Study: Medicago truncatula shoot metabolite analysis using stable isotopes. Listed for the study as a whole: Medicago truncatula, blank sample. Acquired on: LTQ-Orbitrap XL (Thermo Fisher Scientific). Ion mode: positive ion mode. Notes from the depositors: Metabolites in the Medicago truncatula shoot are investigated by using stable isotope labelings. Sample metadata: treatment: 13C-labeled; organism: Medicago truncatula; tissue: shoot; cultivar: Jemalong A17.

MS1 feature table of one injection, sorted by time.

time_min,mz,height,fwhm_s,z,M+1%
12.64,196.091,1.7e5,21,-,-
12.67,133.105,4.4e5,10,-,-
12.67,266.096,1.8e5,6,-,-
12.69,269.161,6.5e5,8,1,15
12.72,158.081,3.3e5,11,-,-
12.72,267.145,1.7e5,8,1,13
12.72,302.191,1.6e5,10,-,-
12.72,274.159,1.3e5,10,-,-
12.72,164.101,1.3e5,8,-,-
12.78,322.620,6.5e5,9,-,-
12.78,324.125,6.2e5,9,2,44
12.78,322.118,4.8e5,7,-,-
12.78,338.155,2.9e5,8,1,12
12.78,646.240,2.8e5,7,1,67
12.78,645.236,2.7e5,7,-,-
12.78,321.617,2.2e5,7,-,-
12.78,644.233,1.9e5,7,-,-
12.78,321.115,1.4e5,7,-,-
12.78,643.230,1.3e5,7,-,-
12.80,290.154,1.5e5,14,-,-
12.83,397.166,4.4e5,7,1,5
12.83,396.162,2.5e5,7,-,-
12.83,395.159,1.9e5,7,-,-
12.83,188.056,1.3e5,11,-,-
12.87,361.140,1.4e5,7,1,20
12.87,181.074,1.2e5,7,-,-
12.90,290.191,1.4e5,9,-,-
12.93,189.105,5.4e5,9,-,-
12.93,188.102,2.7e5,7,-,-
12.93,241.155,2.4e5,32,1,24
12.93,251.188,1.2e5,32,-,-
12.98,281.097,2.1e5,10,-,-
13.01,454.233,2.4e5,10,-,-
13.01,453.229,2.1e5,10,-,-
13.01,455.236,2.0e5,10,-,-
13.01,456.240,1.4e5,10,1,32
13.04,132.102,6.1e5,10,-,-
13.04,134.109,5.5e5,10,-,-
13.04,133.105,2.6e5,9,-,-
13.04,217.073,2.3e5,18,-,-
